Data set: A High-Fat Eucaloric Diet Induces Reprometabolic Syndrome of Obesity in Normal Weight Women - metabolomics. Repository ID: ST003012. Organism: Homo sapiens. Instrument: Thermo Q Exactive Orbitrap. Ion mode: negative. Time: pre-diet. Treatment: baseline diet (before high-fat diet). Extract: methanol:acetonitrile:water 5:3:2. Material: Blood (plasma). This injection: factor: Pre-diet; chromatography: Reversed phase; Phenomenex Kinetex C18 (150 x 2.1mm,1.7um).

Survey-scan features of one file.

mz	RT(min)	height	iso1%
266.929	1.68	8.2e4	-
348.896	1.68	7.4e4	-
364.907	1.68	6.6e4	-
364.870	1.68	6.3e4	-
182.967	1.68	6.2e4	-
432.894	1.68	4.7e4	-
418.879	1.68	4.6e4	-
446.873	1.68	4.6e4	-
402.905	1.68	4.5e4	-
282.903	1.68	3.6e4	-
476.864	1.68	3.6e4	-
408.876	1.68	3.4e4	-
448.868	1.68	3.4e4	-
462.885	1.68	3.2e4	-
484.850	1.68	3.2e4	-
462.847	1.68	3.2e4	-
380.882	1.68	3.0e4	-
416.863	1.68	3.0e4	-
358.923	1.68	2.9e4	-
296.921	1.68	2.8e4	-
500.824	1.68	2.7e4	-
394.899	1.68	2.7e4	-
514.860	1.68	2.7e4	-
568.812	1.68	2.5e4	-
316.927	1.68	2.5e4	-
326.912	1.68	2.5e4	-
416.884	1.68	2.2e4	-
312.896	1.68	2.1e4	-
243.075	1.68	2.1e4	-
552.838	1.68	2.0e4	-
280.909	1.68	1.6e5	-
226.936	1.68	8.8e4	-
296.883	1.68	8.2e4	-
350.891	1.68	7.6e4	-
158.969	1.68	6.5e4	-
264.914	1.68	4.7e4	-
404.863	1.68	4.4e4	-
394.860	1.68	3.6e4	-
304.928	1.68	3.5e4	-
434.853	1.68	3.4e4	-
432.858	1.68	3.1e4	-
486.809	1.68	3.0e4	-
366.865	1.68	2.9e4	-
344.907	1.68	2.6e4	-
380.845	1.68	2.5e4	-
554.796	1.68	2.2e4	-
570.770	1.68	2.1e4	-
432.837	1.68	1.5e4	-
114.979	1.69	1.2e5	-
192.957	1.69	1.2e5	-
252.914	1.69	1.2e5	-
218.963	1.69	1.1e5	-
236.940	1.69	9.2e4	-
212.921	1.69	8.8e4	-
183.138	1.69	3.9e4	-
348.875	1.69	3.3e4	-
470.835	1.69	3.2e4	-
352.849	1.69	3.0e4	-
420.837	1.69	2.9e4	-
184.925	1.69	2.9e4	-
330.891	1.69	2.6e4	-
388.889	1.69	2.5e4	-
502.783	1.69	2.2e4	-
260.945	1.69	1.9e4	-
276.920	1.69	1.9e4	-
144.953	1.70	1.7e5	-
320.901	1.70	7.9e4	-
334.860	1.70	7.9e4	-
336.875	1.70	7.8e4	-
229.060	1.70	6.8e4	-
268.888	1.70	6.5e4	-
266.872	1.70	5.7e4	-
402.847	1.70	4.7e4	-
332.901	1.70	4.0e4	-
200.890	1.70	3.6e4	-
262.904	1.70	3.4e4	-
418.821	1.70	3.2e4	-
252.896	1.70	2.3e4	-
280.888	1.70	2.1e4	-
346.865	1.70	2.0e4	-
354.897	1.70	1.9e4	-
254.912	1.70	1.8e4	-
215.044	1.70	1.7e4	-
250.898	1.71	1.7e5	-
239.093	1.71	1.5e5	-
318.886	1.71	9.8e4	-
302.912	1.71	5.7e4	-
284.886	1.71	3.6e4	-
290.891	1.71	3.5e4	-
386.873	1.71	2.8e4	-
340.881	1.71	2.4e4	-
358.878	1.71	1.7e4	-
314.917	1.71	1.5e4	-
100.963	1.71	2.4e5	-
229.144	1.71	1.3e5	-
168.951	1.71	1.0e5	-
160.949	1.71	3.8e4	-
234.924	1.72	1.9e5	-
159.102	1.72	1.5e5	-
76.987	1.72	1.2e5	-
116.958	1.72	7.5e4	-
216.898	1.72	6.6e4	-
222.903	1.72	6.0e4	-
248.940	1.72	4.8e4	-
180.939	1.72	3.7e4	-
294.875	1.72	3.2e4	-
246.929	1.72	3.2e4	-
76.003	1.72	2.9e4	-
94.003	1.72	2.7e4	-
109.003	1.72	2.4e4	-
114.038	1.72	2.4e4	-
288.875	1.72	2.2e4	-
87.027	1.72	2.0e4	-
88.987	1.72	2.0e4	-
188.902	1.72	1.8e4	-
114.055	1.72	1.7e4	-
104.952	1.72	1.7e4	-
135.044	1.72	1.6e4	-
149.060	1.73	3.1e5	-
225.060	1.73	3.6e5	-
232.059	1.73	2.0e5	22
134.046	1.73	5.8e4	-
225.070	1.74	2.5e5	-
111.019	1.74	2.2e5	-
108.019	1.74	2.1e5	-
139.050	1.74	1.5e5	-
200.923	1.74	1.5e5	-
127.112	1.74	1.5e5	-
164.046	1.74	1.5e5	-
178.066	1.74	1.3e5	-
169.086	1.74	1.3e5	-
256.920	1.74	1.2e5	-
138.030	1.74	1.1e5	-
210.914	1.74	1.1e5	-
96.959	1.74	8.4e4	-
257.066	1.74	7.9e4	-
141.029	1.74	6.9e4	-
155.045	1.74	6.4e4	-
166.936	1.74	5.8e4	-
178.933	1.74	5.3e4	-
243.909	1.74	5.2e4	-
96.019	1.74	4.9e4	-
182.056	1.74	4.5e4	-
117.066	1.74	4.4e4	-
177.967	1.74	4.2e4	-
176.046	1.74	4.1e4	-
194.057	1.74	4.0e4	-
214.939	1.74	4.0e4	-
168.041	1.74	3.9e4	-
165.041	1.74	3.8e4	-
274.917	1.74	3.8e4	-
156.040	1.74	3.7e4	-
215.129	1.74	3.4e4	-
128.045	1.74	3.4e4	-
126.904	1.74	2.8e4	-
167.045	1.74	2.4e4	-
125.034	1.74	3.4e5	-
107.024	1.74	3.0e5	-
287.044	1.74	2.8e5	-
241.039	1.74	2.4e5	-
121.039	1.74	2.1e5	-
140.045	1.74	2.0e5	-
152.046	1.74	1.5e5	-
262.621	1.74	1.3e5	-
101.034	1.74	1.2e5	-
129.029	1.74	1.1e5	-
119.024	1.74	1.1e5	-
166.061	1.74	1.1e5	-
150.946	1.74	1.0e5	-
126.030	1.74	9.5e4	-
293.052	1.74	9.4e4	-
206.929	1.74	9.2e4	-
309.026	1.74	8.8e4	-
116.049	1.74	8.4e4	-
315.182	1.74	8.0e4	-
169.061	1.74	7.1e4	-
150.030	1.74	7.1e4	-
301.060	1.74	6.7e4	-
94.028	1.74	6.5e4	-
135.019	1.74	6.2e4	-
137.046	1.74	6.1e4	-
226.068	1.74	6.0e4	-
164.071	1.74	5.5e4	-
84.019	1.74	5.0e4	-
219.077	1.74	5.0e4	-
73.039	1.74	4.9e4	-
126.018	1.74	4.7e4	-
94.040	1.74	4.1e4	-
170.056	1.74	4.0e4	-
153.030	1.74	3.8e4	-
278.902	1.74	3.4e4	-
167.057	1.74	3.2e4	-
147.030	1.74	2.8e4	-
236.971	1.74	2.3e4	-
95.024	1.75	3.8e5	-
299.071	1.75	2.7e5	-
243.160	1.75	2.1e5	-
131.081	1.75	2.1e5	-
241.092	1.75	2.0e5	-
98.035	1.75	1.2e5	-
